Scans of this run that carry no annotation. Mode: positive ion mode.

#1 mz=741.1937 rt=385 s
BEGIN PEAKS
225.0413,18;
239.0922,28;
281.0486,19;
299.0616,100;
313.1063,15;
355.0721,25;
359.0279,23;
360.0288,14;
415.0373,22;
429.0868,41;
430.0892,20;
503.1079,59;
504.1066,20;
505.1007,17
END PEAKS

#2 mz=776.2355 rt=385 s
BEGIN PEAKS
223.0647,29;
266.9998,17;
281.0495,19;
299.0681,22;
355.0699,56;
356.0715,23;
359.0325,24;
371.0973,100;
372.0987,43;
373.0886,21;
429.0829,27;
430.0916,15;
445.1149,33;
446.1195,19
END PEAKS

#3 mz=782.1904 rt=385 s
BEGIN PEAKS
108.0857,10;
223.0630,18;
253.1875,10;
299.0541,18;
300.0795,11;
345.0112,10;
356.0693,24;
357.0638,12;
371.0993,25;
372.1050,17;
551.3261,10;
607.3961,10;
663.4510,17;
782.1894,100
END PEAKS

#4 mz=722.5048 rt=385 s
BEGIN PEAKS
439.1995,11;
495.2645,15;
496.2789,4;
551.3309,24;
552.3291,12;
553.3278,4;
607.3942,39;
608.3915,13;
609.3946,4;
663.4517,100;
664.4570,56;
665.4510,6;
685.4363,19;
686.4443,10
END PEAKS

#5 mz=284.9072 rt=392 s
BEGIN PEAKS
215.8908,25;
220.8677,27;
230.8744,17;
233.9003,91;
235.8942,16;
238.8777,54;
243.8831,42;
253.9059,17;
261.8936,100;
262.8924,29;
263.8915,33;
279.9034,91;
281.9023,17;
283.2871,16
END PEAKS

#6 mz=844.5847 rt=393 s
BEGIN PEAKS
108.0820,8;
157.1025,7;
273.1950,10;
320.1777,8;
365.1357,10;
369.2387,9;
403.1649,7;
545.0269,8;
823.0696,8;
837.4534,8;
842.0927,10;
842.2604,13;
842.5834,9;
844.5803,100
END PEAKS

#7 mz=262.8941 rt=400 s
BEGIN PEAKS
130.9506,3;
192.9155,3;
205.0679,3;
212.8807,2;
229.8926,3;
237.8919,3;
238.8783,4;
240.8734,3;
243.8853,11;
245.8780,4;
251.9156,5;
256.8853,5;
261.1307,100;
262.8937,3
END PEAKS

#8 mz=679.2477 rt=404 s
BEGIN PEAKS
101.0946,3;
108.0817,4;
117.0868,9;
232.1118,3;
288.8795,3;
311.8959,5;
337.1027,43;
338.1213,5;
351.2327,5;
365.1353,100;
366.1365,25;
555.2361,4;
559.6232,4;
677.4926,6
END PEAKS

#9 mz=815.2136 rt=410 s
BEGIN PEAKS
239.0953,32;
240.0921,6;
281.0522,12;
283.0596,9;
299.0625,40;
300.0546,8;
355.0705,100;
356.0687,40;
357.0687,25;
359.0259,12;
373.0895,9;
503.1117,24;
504.1019,7;
578.1304,7
END PEAKS

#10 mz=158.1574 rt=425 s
BEGIN PEAKS
102.0888,66;
112.0731,45;
115.9426,19;
115.9590,100;
117.9538,22;
135.9699,22
END PEAKS

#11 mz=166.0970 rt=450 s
BEGIN PEAKS
83.0570,50;
84.0531,13;
96.0760,9;
107.0577,25;
109.0266,12;
124.0846,100;
124.9288,9;
125.0807,95;
137.0662,18;
142.9646,11;
148.0831,61;
149.0624,11;
149.0847,20
END PEAKS

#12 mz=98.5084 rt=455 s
BEGIN PEAKS
77.9924,13;
86.9998,100;
88.0027,10;
96.0065,28;
97.0044,12
END PEAKS

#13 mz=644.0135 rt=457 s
BEGIN PEAKS
106.0313,8;
196.9575,10;
266.9070,7;
282.8804,12;
365.8343,8;
387.6624,8;
417.3230,7;
432.8866,8;
564.1331,8;
577.4084,12;
584.3768,8;
590.1773,12;
621.5052,8;
644.0120,100
END PEAKS

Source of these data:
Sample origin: Homo sapiens
Acquired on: maXis
Run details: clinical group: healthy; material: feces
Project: DrugMetabolism
Tags: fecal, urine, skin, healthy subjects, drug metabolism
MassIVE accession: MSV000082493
